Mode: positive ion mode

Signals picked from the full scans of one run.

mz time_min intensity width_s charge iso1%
112.961 17.96 3.2e1 4 - -
260.880 17.96 2.7e1 5 - -
525.720 17.96 1.6e1 7 - -
217.870 17.96 1.2e1 5 - -
285.896 17.97 1.9e1 5 - -
127.973 17.97 1.3e1 6 - -
334.795 17.97 1.2e1 4 - -
144.990 17.98 3.0e1 7 - -
242.900 17.98 2.7e1 3 - -
398.770 17.98 1.1e1 4 - -
598.662 17.98 1.1e1 9 - -
361.808 17.99 2.0e1 2 - -
148.480 18.00 1.7e1 6 - -
404.813 18.00 1.7e1 8 - -
100.960 18.00 6.1e0 5 - -
300.903 18.00 1.7e1 3 - -
364.798 18.00 1.4e1 5 - -
163.997 18.00 1.4e1 2 - -
470.815 18.00 6.1e0 5 - -
158.016 18.00 5.9e0 4 - -
100.511 18.01 1.8e1 4 - -
108.965 18.01 8.1e0 7 - -
195.997 18.01 7.7e0 4 - -
293.860 18.02 1.0e1 5 - -
642.666 18.02 8.1e0 5 - -
300.913 18.03 2.2e1 3 - -
109.024 18.03 2.0e1 4 - -
512.826 18.03 2.0e1 3 - -
302.902 18.03 9.1e0 5 - -
238.382 18.04 1.8e1 5 - -
129.963 18.04 1.2e1 4 - -
101.517 18.04 4.1e0 4 - -
144.987 18.05 2.6e1 6 - -
153.005 18.05 2.2e1 6 - -
131.978 18.05 1.8e1 6 - -
172.969 18.05 1.0e1 3 - -
493.748 18.05 6.1e0 3 - -
100.013 18.05 9.1e0 7 - -
202.020 18.05 8.1e0 6 - -
109.527 18.05 4.1e0 5 - -
